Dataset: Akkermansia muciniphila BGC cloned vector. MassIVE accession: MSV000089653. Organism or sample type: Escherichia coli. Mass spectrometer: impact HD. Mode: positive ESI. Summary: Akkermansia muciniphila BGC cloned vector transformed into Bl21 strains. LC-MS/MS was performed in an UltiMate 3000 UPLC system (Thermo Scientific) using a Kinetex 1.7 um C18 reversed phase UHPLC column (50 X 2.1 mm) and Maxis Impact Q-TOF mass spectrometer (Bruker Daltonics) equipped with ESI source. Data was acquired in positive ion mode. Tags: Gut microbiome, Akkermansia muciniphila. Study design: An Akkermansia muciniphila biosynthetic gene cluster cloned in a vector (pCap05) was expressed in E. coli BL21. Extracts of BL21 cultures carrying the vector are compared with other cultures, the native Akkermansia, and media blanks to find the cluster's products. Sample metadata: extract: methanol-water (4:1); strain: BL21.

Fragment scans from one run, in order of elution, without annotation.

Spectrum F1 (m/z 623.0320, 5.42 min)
269.9375 = 5
289.9445 = 5
291.9402 = 5
329.9587 = 4
331.9553 = 10
351.9586 = 8
353.9548 = 5
373.9659 = 4
393.9711 = 22
395.9688 = 4
413.9770 = 13
415.9732 = 14
455.9881 = 17
457.9821 = 6
475.9917 = 21
477.9886 = 35
478.9857 = 4
540.0067 = 96
541.0079 = 11
558.0155 = 31
559.0203 = 4
623.0321 = 100

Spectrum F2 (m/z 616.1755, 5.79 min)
89.0600 = 20
133.0861 = 36
177.1109 = 9
415.2573 = 23
540.0014 = 8
557.1609 = 19
558.0084 = 8
558.1687 = 13
559.1772 = 8
614.1777 = 8
614.4866 = 7
616.1775 = 100

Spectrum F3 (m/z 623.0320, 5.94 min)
125.9925 = 4
269.9380 = 5
289.9429 = 6
311.9477 = 4
331.9552 = 8
351.9616 = 6
373.9667 = 4
393.9707 = 17
395.9698 = 4
413.9768 = 13
415.9724 = 12
455.9852 = 13
457.9818 = 5
475.9954 = 21
477.9890 = 34
478.9896 = 4
540.0060 = 87
541.0078 = 9
558.0154 = 30
623.0321 = 100

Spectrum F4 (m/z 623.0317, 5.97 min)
125.9913 = 3
269.9362 = 4
289.9431 = 5
290.9274 = 5
331.9542 = 9
351.9582 = 6
352.9473 = 3
353.9593 = 5
393.9702 = 18
413.9744 = 12
415.9738 = 13
455.9869 = 15
457.9838 = 4
475.9938 = 19
477.9884 = 29
540.0062 = 84
541.0069 = 10
558.0159 = 28
623.0323 = 100

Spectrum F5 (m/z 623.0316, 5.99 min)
269.9362 = 4
287.9495 = 4
289.9449 = 5
311.9479 = 4
329.9591 = 4
331.9543 = 12
351.9617 = 7
391.9730 = 3
393.9711 = 16
413.9763 = 11
415.9719 = 9
455.9883 = 13
457.9868 = 5
475.9948 = 15
477.9892 = 29
478.9874 = 4
540.0058 = 75
541.0110 = 10
558.0143 = 27
623.0323 = 100

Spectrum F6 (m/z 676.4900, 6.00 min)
109.1037 = 5
123.1160 = 7
225.2215 = 5
280.2634 = 6
299.2620 = 4
311.2603 = 4
535.4701 = 100
536.4354 = 4
536.4778 = 41
537.4859 = 12

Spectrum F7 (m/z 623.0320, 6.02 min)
287.9483 = 4
289.9454 = 5
331.9539 = 9
351.9621 = 7
353.9565 = 5
373.9639 = 4
393.9709 = 17
395.9688 = 5
413.9768 = 11
415.9724 = 11
455.9883 = 16
457.9834 = 6
475.9932 = 18
477.9914 = 32
478.9857 = 4
540.0049 = 88
541.0071 = 9
558.0161 = 27
559.0179 = 4
623.0315 = 100

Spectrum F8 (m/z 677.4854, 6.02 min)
85.1044 = 3
95.0857 = 5
109.1014 = 4
111.1160 = 3
123.1186 = 2
135.1149 = 3
211.2063 = 4
225.2242 = 5
280.2637 = 5
535.4733 = 83
536.4752 = 25
537.4827 = 11
677.4815 = 100

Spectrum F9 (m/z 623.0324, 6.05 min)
125.9923 = 4
289.9441 = 6
331.9547 = 8
351.9597 = 7
353.9552 = 5
393.9702 = 19
413.9775 = 11
415.9727 = 9
455.9885 = 15
457.9855 = 6
475.9961 = 18
477.9897 = 30
540.0057 = 80
541.0065 = 10
558.0175 = 29
559.0189 = 4
623.0326 = 100

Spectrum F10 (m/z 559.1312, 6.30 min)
73.0495 = 11
91.0603 = 4
223.0639 = 6
224.0641 = 7
225.0477 = 8
226.0424 = 5
227.0396 = 7
285.0067 = 7
286.0082 = 4
287.0073 = 17
299.0612 = 5
300.0637 = 4
301.0576 = 8
355.0691 = 9
356.0731 = 4
357.0706 = 21
358.0683 = 6
359.0643 = 4
559.1313 = 100

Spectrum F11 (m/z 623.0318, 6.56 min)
125.9919 = 4
287.9472 = 4
289.9442 = 6
291.9391 = 4
331.9548 = 9
351.9611 = 8
353.9538 = 6
393.9720 = 17
395.9664 = 4
413.9767 = 13
415.9742 = 12
455.9863 = 16
457.9849 = 5
475.9944 = 19
477.9894 = 33
478.9850 = 3
540.0067 = 81
541.0082 = 8
558.0164 = 27
559.0200 = 4
623.0317 = 100

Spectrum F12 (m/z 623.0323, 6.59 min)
287.9490 = 4
289.9436 = 6
291.9397 = 4
331.9558 = 10
351.9598 = 7
353.9541 = 4
393.9710 = 17
395.9670 = 4
413.9783 = 12
415.9745 = 11
455.9863 = 17
457.9845 = 6
475.9939 = 22
477.9883 = 36
478.9907 = 4
540.0062 = 86
541.0082 = 12
558.0166 = 29
559.0199 = 4
623.0324 = 100

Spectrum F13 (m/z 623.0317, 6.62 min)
289.9456 = 5
331.9527 = 10
351.9618 = 6
353.9573 = 4
393.9709 = 19
395.9683 = 5
413.9769 = 11
415.9735 = 12
455.9872 = 17
457.9847 = 5
475.9939 = 18
477.9894 = 34
540.0064 = 83
541.0086 = 11
558.0170 = 30
559.0230 = 5
623.0316 = 100

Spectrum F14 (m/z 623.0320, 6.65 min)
289.9453 = 4
290.9298 = 4
331.9540 = 10
351.9605 = 8
373.9627 = 4
393.9712 = 19
413.9767 = 12
415.9734 = 12
455.9880 = 17
457.9822 = 5
475.9948 = 15
477.9894 = 28
540.0068 = 81
541.0087 = 10
558.0160 = 28
559.0173 = 4
623.0319 = 100

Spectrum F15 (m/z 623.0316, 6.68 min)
289.9439 = 6
331.9540 = 10
351.9588 = 8
353.9562 = 4
373.9640 = 4
393.9702 = 16
413.9755 = 12
415.9727 = 11
455.9864 = 15
457.9827 = 5
475.9939 = 15
477.9893 = 30
540.0052 = 81
541.0103 = 11
558.0162 = 28
623.0317 = 100

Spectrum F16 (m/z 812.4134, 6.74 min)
184.0746 = 100
229.9284 = 5
245.9232 = 12
253.9315 = 5
260.9239 = 9
261.9205 = 5
448.1277 = 7
454.2267 = 5
464.1274 = 22
466.1409 = 8
468.1601 = 5
484.1487 = 7
485.1539 = 8
490.1364 = 4
492.1547 = 8
524.1546 = 5
538.1600 = 9
539.1731 = 5
549.4875 = 19
550.4922 = 5
719.3662 = 8
720.3851 = 7
721.3884 = 5
748.4686 = 5
776.3900 = 11
777.3916 = 6
794.3981 = 14
795.4016 = 12

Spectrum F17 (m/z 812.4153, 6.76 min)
184.0739 = 100
185.0792 = 5
227.9106 = 5
229.9296 = 11
245.9240 = 10
260.9224 = 6
448.1329 = 6
464.1291 = 13
465.1429 = 6
466.1346 = 6
468.1494 = 4
482.1633 = 4
483.1522 = 6
484.1519 = 4
485.1601 = 5
490.1421 = 13
524.1911 = 4
526.1544 = 4
538.1598 = 6
539.1619 = 5
549.4842 = 15
550.4773 = 4
669.4478 = 4
719.3600 = 6
776.3932 = 10
794.4006 = 7
795.4189 = 6
796.4123 = 5

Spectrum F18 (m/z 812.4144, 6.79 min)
184.0741 = 100
185.0806 = 7
227.9154 = 6
229.9240 = 7
245.9220 = 16
260.9232 = 11
448.1399 = 5
454.2405 = 7
464.1291 = 18
465.1356 = 7
466.1401 = 10
467.1410 = 6
468.1458 = 5
483.1449 = 10
490.1444 = 5
492.1616 = 6
538.1631 = 15
539.1575 = 5
540.1754 = 6
549.4835 = 20
550.4869 = 6
719.3721 = 5
751.3706 = 7
752.3599 = 6
776.3873 = 14
777.3928 = 7
794.4023 = 23
795.4120 = 9

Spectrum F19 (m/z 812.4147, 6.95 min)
184.0735 = 100
227.9180 = 12
229.9253 = 5
243.9372 = 6
245.9255 = 19
260.9240 = 12
448.1226 = 9
464.1268 = 15
466.1490 = 15
482.1395 = 9
483.1488 = 13
484.1409 = 7
490.1400 = 10
492.1535 = 9
522.1400 = 5
538.1642 = 11
539.1550 = 5
540.1802 = 7
549.4940 = 23
550.5004 = 7
571.4673 = 5
719.3699 = 11
720.3721 = 7
735.3630 = 11
748.4825 = 9
776.3890 = 15
794.4033 = 22
795.4135 = 8

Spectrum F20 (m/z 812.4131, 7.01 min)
86.0980 = 6
126.0557 = 5
184.0745 = 100
227.9103 = 11
229.9292 = 11
245.9224 = 11
260.9239 = 8
448.1270 = 8
464.1307 = 23
465.1320 = 6
466.1424 = 10
484.1513 = 8
485.1603 = 10
490.1391 = 10
492.1564 = 6
538.1564 = 8
539.1657 = 4
540.1750 = 9
549.4880 = 18
550.4977 = 6
719.3752 = 10
748.4913 = 10
751.3586 = 8
752.3613 = 4
776.3873 = 8
777.3998 = 5
794.3930 = 9
795.4001 = 6

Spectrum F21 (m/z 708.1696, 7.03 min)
83.0866 = 4
95.0871 = 5
97.1036 = 4
120.9680 = 10
137.1330 = 4
164.0092 = 22
223.0654 = 4
225.0605 = 4
239.2362 = 7
285.0091 = 4
287.0081 = 4
294.2779 = 7
299.0632 = 7
300.0609 = 5
313.2738 = 5
356.0716 = 6
357.0687 = 11
358.0708 = 6
361.0261 = 6
373.1010 = 4
549.4862 = 22
550.4969 = 8
563.5036 = 65
564.5073 = 100
565.5090 = 27
571.4713 = 21
669.4470 = 10
708.1706 = 58

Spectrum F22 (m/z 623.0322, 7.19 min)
289.9444 = 6
311.9465 = 4
329.9602 = 4
331.9549 = 9
333.9512 = 4
351.9601 = 7
353.9551 = 4
391.9736 = 4
393.9706 = 20
395.9690 = 4
413.9772 = 14
415.9737 = 11
455.9874 = 18
457.9832 = 5
475.9930 = 19
477.9901 = 32
540.0065 = 87
541.0072 = 11
558.0175 = 30
559.0186 = 4
623.0326 = 100

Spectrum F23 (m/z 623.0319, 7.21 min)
289.9430 = 6
329.9605 = 4
331.9531 = 8
351.9606 = 8
393.9713 = 19
413.9763 = 12
415.9714 = 12
455.9865 = 14
457.9805 = 6
475.9933 = 16
477.9881 = 32
478.9865 = 5
540.0051 = 87
541.0075 = 10
558.0161 = 27
559.0233 = 4
623.0323 = 100

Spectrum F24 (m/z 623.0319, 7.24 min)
287.9488 = 4
289.9435 = 4
290.9286 = 4
331.9542 = 9
351.9595 = 4
393.9701 = 18
413.9778 = 11
415.9728 = 14
455.9866 = 14
457.9802 = 4
475.9927 = 21
477.9910 = 30
478.9876 = 4
540.0065 = 83
541.0086 = 10
558.0160 = 28
559.0195 = 4
623.0331 = 100

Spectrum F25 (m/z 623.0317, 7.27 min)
269.9389 = 4
289.9441 = 5
331.9534 = 7
351.9616 = 7
353.9556 = 5
393.9705 = 18
413.9769 = 8
415.9730 = 11
455.9878 = 16
457.9818 = 4
475.9924 = 15
477.9895 = 28
540.0061 = 77
541.0098 = 10
558.0162 = 28
559.0211 = 5
623.0331 = 100

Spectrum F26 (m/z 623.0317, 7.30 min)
287.9490 = 4
289.9433 = 5
290.9288 = 4
331.9525 = 8
351.9629 = 7
353.9542 = 5
393.9705 = 17
395.9683 = 4
413.9767 = 10
415.9701 = 13
455.9852 = 15
457.9833 = 5
475.9932 = 17
477.9874 = 25
478.9897 = 4
540.0048 = 77
541.0042 = 8
558.0154 = 27
623.0317 = 100

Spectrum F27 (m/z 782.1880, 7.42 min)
149.0450 = 7
195.0055 = 9
223.0644 = 15
225.0613 = 10
285.0109 = 7
287.0083 = 11
299.0650 = 21
300.0651 = 17
301.0616 = 19
302.0620 = 5
355.0701 = 20
356.0724 = 28
357.0679 = 37
358.0692 = 23
359.0276 = 12
359.0710 = 10
360.0285 = 7
361.0254 = 20
362.0258 = 5
363.0238 = 6
371.1077 = 6
373.1006 = 13
374.0983 = 6
417.0382 = 6
430.0870 = 7
431.0869 = 10
591.5406 = 6
782.1876 = 100

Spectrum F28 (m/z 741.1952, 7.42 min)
120.9668 = 30
149.0469 = 27
164.0095 = 100
167.0559 = 33
225.0431 = 33
239.0949 = 30
281.0531 = 19
285.0146 = 13
299.0619 = 92
300.0625 = 18
301.0591 = 13
344.9752 = 13
355.0698 = 13
359.0290 = 47
360.0283 = 12
415.0361 = 26
429.0889 = 11
575.5023 = 14
577.5198 = 46
578.5277 = 15
597.4876 = 23
598.4914 = 10
599.4988 = 40
600.5021 = 10
603.5345 = 91
604.5389 = 20
697.4769 = 22
738.5038 = 12

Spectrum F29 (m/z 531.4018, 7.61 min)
105.0017 = 100
291.2037 = 18

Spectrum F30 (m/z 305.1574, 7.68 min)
303.1415 = 12
305.1571 = 100

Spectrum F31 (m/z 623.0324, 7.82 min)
269.9388 = 5
290.9285 = 5
292.9262 = 4
331.9557 = 9
351.9584 = 10
353.9571 = 5
393.9691 = 16
395.9693 = 5
413.9752 = 11
415.9717 = 11
455.9886 = 12
457.9825 = 4
475.9933 = 20
477.9881 = 32
478.9853 = 5
540.0063 = 83
541.0102 = 12
558.0151 = 25
621.4248 = 5
623.0316 = 100

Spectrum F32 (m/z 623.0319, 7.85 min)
204.9724 = 5
269.9356 = 5
289.9424 = 5
309.9491 = 5
331.9548 = 8
351.9636 = 9
353.9549 = 4
393.9694 = 19
413.9780 = 15
415.9693 = 9
455.9889 = 14
457.9783 = 6
475.9946 = 18
477.9890 = 32
478.9847 = 5
540.0065 = 93
541.0082 = 15
558.0162 = 33
623.0312 = 100

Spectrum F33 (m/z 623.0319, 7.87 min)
267.9400 = 3
269.9378 = 3
287.9467 = 5
289.9435 = 5
290.9284 = 4
291.9369 = 5
292.9238 = 4
331.9579 = 4
351.9627 = 8
353.9554 = 5
391.9773 = 3
393.9723 = 16
411.9791 = 4
413.9792 = 8
415.9728 = 9
455.9903 = 13
457.9865 = 5
475.9905 = 15
477.9898 = 33
478.9873 = 3
540.0056 = 78
541.0013 = 6
558.0164 = 21
559.0229 = 3
620.4482 = 4
623.0319 = 100

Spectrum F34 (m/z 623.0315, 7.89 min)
274.9341 = 6
287.9501 = 3
289.9442 = 8
290.9259 = 6
291.9397 = 3
329.9521 = 5
331.9524 = 12
351.9617 = 6
353.9511 = 5
373.9663 = 3
391.9704 = 3
393.9708 = 15
413.9816 = 9
414.9718 = 4
415.9712 = 11
455.9871 = 13
457.9752 = 4
475.9925 = 16
477.9883 = 29
478.9861 = 5
540.0063 = 81
541.0052 = 9
558.0159 = 24
619.4409 = 3
620.4453 = 4
623.0317 = 100

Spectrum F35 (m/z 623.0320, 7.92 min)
247.9348 = 5
269.9355 = 4
289.9442 = 8
331.9543 = 10
351.9576 = 7
391.9743 = 4
393.9696 = 15
413.9765 = 9
415.9671 = 13
455.9889 = 18
457.9828 = 5
475.9933 = 24
477.9905 = 34
478.9927 = 6
540.0067 = 92
541.0074 = 11
558.0161 = 23
559.0182 = 5
619.4437 = 4
620.4471 = 5
623.0315 = 100

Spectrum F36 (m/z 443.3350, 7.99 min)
441.3438 = 4
443.3369 = 100

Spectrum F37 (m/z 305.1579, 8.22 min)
303.1428 = 14
305.1574 = 100

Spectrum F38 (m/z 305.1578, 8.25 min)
303.1397 = 11
305.1583 = 100

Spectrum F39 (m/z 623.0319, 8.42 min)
107.9670 = 9
288.9384 = 6
311.2945 = 7
331.9527 = 14
351.9666 = 7
353.9460 = 8
354.9356 = 6
393.9705 = 19
413.9774 = 12
415.9712 = 12
416.9575 = 6
455.9900 = 16
475.9981 = 24
477.0001 = 6
477.9886 = 40
540.0071 = 100
541.0071 = 10
558.0190 = 30
559.0274 = 7
619.4367 = 10
620.4373 = 13
621.4172 = 7
623.0354 = 91

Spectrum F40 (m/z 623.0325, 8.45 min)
289.9507 = 6
290.9230 = 5
329.9538 = 4
351.9572 = 12
393.9709 = 13
413.9788 = 18
415.9691 = 16
455.9878 = 16
457.9865 = 5
475.9911 = 15
477.9870 = 38
540.0093 = 72
541.0057 = 9
558.0154 = 26
559.0181 = 6
619.4401 = 8
620.4409 = 11
621.4197 = 10
623.0312 = 100

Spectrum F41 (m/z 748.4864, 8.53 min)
167.9810 = 13
301.2160 = 14
415.2189 = 6
427.2139 = 7
437.1904 = 5
492.2519 = 9
748.4871 = 100

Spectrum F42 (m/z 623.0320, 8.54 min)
204.9750 = 8
274.9370 = 7
331.9535 = 16
351.9651 = 6
393.9711 = 17
415.9671 = 18
455.9867 = 12
475.9905 = 27
477.9889 = 25
540.0034 = 88
541.0067 = 12
558.0173 = 23
619.4420 = 12
620.4352 = 16
621.4305 = 12
621.4954 = 6
623.0304 = 100

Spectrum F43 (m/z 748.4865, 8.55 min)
167.9799 = 6
185.9906 = 5
301.2171 = 7
416.2294 = 6
427.2252 = 8
449.2005 = 5
492.2405 = 4
745.6045 = 7
748.4874 = 100

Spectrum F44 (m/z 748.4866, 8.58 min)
167.9792 = 10
175.0355 = 4
195.0055 = 6
492.2517 = 7
709.3677 = 5
748.4882 = 100

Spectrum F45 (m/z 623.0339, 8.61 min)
204.9758 = 11
289.9583 = 9
351.9558 = 8
373.9626 = 9
393.9700 = 14
413.9803 = 14
415.9738 = 10
455.9843 = 25
475.9955 = 28
477.9908 = 38
478.9798 = 10
540.0066 = 88
558.0243 = 24
619.4352 = 9
620.4453 = 14
621.4337 = 10
623.0320 = 100

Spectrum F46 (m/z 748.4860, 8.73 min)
167.9792 = 6
185.9931 = 6
301.2061 = 4
313.2124 = 5
427.2221 = 11
492.2455 = 9
589.5311 = 5
709.3812 = 86
710.3887 = 25
711.3798 = 24
712.3939 = 5
748.4860 = 100

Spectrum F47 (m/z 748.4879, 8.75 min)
83.0626 = 4
88.1149 = 4
164.0058 = 5
167.9803 = 7
185.9904 = 5
313.2079 = 5
416.2297 = 6
427.2206 = 13
480.2465 = 7
492.2483 = 9
705.4485 = 5
709.3802 = 100
710.3837 = 33
711.3303 = 4
711.3809 = 29
745.5087 = 4
748.4866 = 93

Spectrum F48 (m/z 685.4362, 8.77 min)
685.4360 = 100

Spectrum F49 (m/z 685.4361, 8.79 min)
142.9483 = 1
685.4358 = 100

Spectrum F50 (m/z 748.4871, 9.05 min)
124.9371 = 1
164.0103 = 1
167.9803 = 8
185.9905 = 6
198.9711 = 1
226.0232 = 1
301.2149 = 4
313.2143 = 2
415.2249 = 4
416.2267 = 1
427.2236 = 8
429.2263 = 2
437.2025 = 2
449.2029 = 2
470.2684 = 1
480.2489 = 2
492.2473 = 6
493.2498 = 4
604.5309 = 1
611.4875 = 2
705.4378 = 3
706.4558 = 1
709.3873 = 2
709.4714 = 2
710.4006 = 1
748.4865 = 100

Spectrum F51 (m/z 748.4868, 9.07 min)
124.9375 = 1
164.0085 = 1
167.9808 = 10
185.9900 = 3
195.0040 = 1
301.2130 = 5
302.2187 = 3
313.2117 = 3
415.2194 = 5
427.2234 = 6
428.2246 = 2
437.2037 = 1
449.2045 = 2
458.2637 = 1
470.2592 = 1
480.2459 = 1
492.2422 = 7
493.2466 = 2
611.4967 = 2
705.4425 = 2
706.4503 = 1
709.3906 = 1
746.4689 = 1
748.4859 = 100
